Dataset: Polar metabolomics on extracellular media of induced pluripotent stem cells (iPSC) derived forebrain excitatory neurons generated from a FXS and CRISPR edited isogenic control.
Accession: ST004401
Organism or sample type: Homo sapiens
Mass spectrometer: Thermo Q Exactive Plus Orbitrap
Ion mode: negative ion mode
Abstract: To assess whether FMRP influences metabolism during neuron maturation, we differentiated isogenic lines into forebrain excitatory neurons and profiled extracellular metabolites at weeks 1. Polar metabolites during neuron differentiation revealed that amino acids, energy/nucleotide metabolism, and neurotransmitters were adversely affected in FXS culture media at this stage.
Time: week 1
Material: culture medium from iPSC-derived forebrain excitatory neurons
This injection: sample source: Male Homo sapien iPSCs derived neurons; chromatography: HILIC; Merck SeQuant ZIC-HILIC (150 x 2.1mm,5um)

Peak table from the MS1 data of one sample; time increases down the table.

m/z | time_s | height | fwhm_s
160.051 | 469 | 2.3e5 | 29
71.012 | 469 | 1.6e5 | 7
178.006 | 469 | 1.4e5 | 12
117.020 | 469 | 1.2e5 | 13
246.922 | 469 | 1.2e5 | 10
161.082 | 469 | 1.1e5 | 32
120.019 | 469 | 1.1e5 | 10
164.082 | 469 | 9.5e4 | 27
200.057 | 469 | 9.4e4 | 10
248.919 | 469 | 8.8e4 | 10
140.045 | 469 | 8.6e4 | 10
135.030 | 469 | 8.6e4 | 7
199.073 | 469 | 7.3e4 | 13
180.077 | 469 | 7.2e4 | 7
165.077 | 469 | 6.9e4 | 61
185.046 | 469 | 6.6e4 | 10
110.043 | 469 | 6.3e4 | 16
137.046 | 469 | 6.0e4 | 16
76.003 | 469 | 5.9e4 | 10
118.004 | 469 | 5.1e4 | 7
219.088 | 469 | 4.8e4 | 7
177.041 | 469 | 4.8e4 | 12
210.945 | 469 | 4.7e4 | 9
160.070 | 469 | 4.5e4 | 10
117.045 | 469 | 4.5e4 | 6
79.029 | 469 | 4.4e4 | 10
329.006 | 469 | 4.0e4 | 10
112.050 | 469 | 3.7e4 | 12
221.104 | 469 | 3.5e4 | 9
155.045 | 469 | 3.4e4 | 6
100.003 | 469 | 3.4e4 | 12
256.095 | 469 | 3.2e4 | 4
244.120 | 469 | 3.2e4 | 4
297.244 | 469 | 3.1e4 | 20
189.041 | 469 | 3.1e4 | 6
421.144 | 470 | 9.9e4 | 9
317.050 | 470 | 5.3e4 | 7
103.998 | 471 | 6.8e4 | 91
132.019 | 471 | 5.6e4 | 14
167.057 | 471 | 5.2e4 | 66
220.084 | 471 | 5.1e4 | 7
119.043 | 471 | 4.8e4 | 9
146.965 | 471 | 4.3e4 | 10
253.915 | 471 | 3.3e4 | 9
215.021 | 472 | 6.9e4 | 13
135.944 | 472 | 5.7e4 | 33
330.004 | 472 | 4.9e4 | 10
153.030 | 472 | 3.4e4 | 19
115.050 | 472 | 3.1e4 | 10
260.095 | 474 | 2.0e5 | 11
378.137 | 474 | 1.7e5 | 11
394.115 | 474 | 1.3e5 | 10
293.029 | 474 | 1.1e5 | 10
193.065 | 474 | 9.0e4 | 10
275.056 | 474 | 8.8e4 | 15
519.178 | 474 | 8.0e4 | 10
535.155 | 474 | 6.1e4 | 11
298.132 | 474 | 5.6e4 | 13
295.025 | 474 | 5.2e4 | 10
308.116 | 474 | 5.1e4 | 13
165.074 | 474 | 4.8e4 | 50
123.901 | 474 | 4.3e4 | 17
541.173 | 474 | 3.7e4 | 9
94.037 | 474 | 3.3e4 | 16
400.131 | 474 | 1.8e5 | 10
261.067 | 474 | 3.5e4 | 11
557.138 | 474 | 3.2e4 | 13
122.063 | 475 | 1.3e5 | 13
460.168 | 475 | 9.7e4 | 12
329.139 | 475 | 7.6e4 | 12
176.082 | 475 | 5.7e4 | 36
553.129 | 475 | 5.2e4 | 11
265.148 | 475 | 4.2e4 | 30
413.085 | 475 | 3.9e4 | 9
191.981 | 475 | 3.6e4 | 7
170.081 | 475 | 3.5e4 | 7
275.065 | 475 | 3.3e4 | 10
295.096 | 475 | 1.7e5 | 10
414.083 | 475 | 5.1e4 | 7
119.047 | 477 | 1.9e5 | 13
158.043 | 477 | 1.4e5 | 16
305.104 | 477 | 1.4e5 | 14
412.088 | 477 | 1.3e5 | 10
119.060 | 477 | 1.2e5 | 36
174.008 | 477 | 7.2e4 | 17
422.114 | 477 | 7.1e4 | 11
292.017 | 477 | 6.5e4 | 16
245.095 | 477 | 4.9e4 | 9
263.105 | 477 | 4.7e4 | 7
416.096 | 477 | 4.5e4 | 13
226.084 | 477 | 4.0e4 | 3
172.957 | 477 | 3.4e4 | 6
436.138 | 477 | 3.4e4 | 9
152.071 | 477 | 3.2e4 | 6
207.080 | 478 | 1.6e5 | 13
158.030 | 478 | 7.0e4 | 17
185.154 | 478 | 4.6e4 | 19
340.070 | 478 | 4.5e4 | 14
296.099 | 478 | 4.3e4 | 13
117.055 | 478 | 3.2e4 | 22
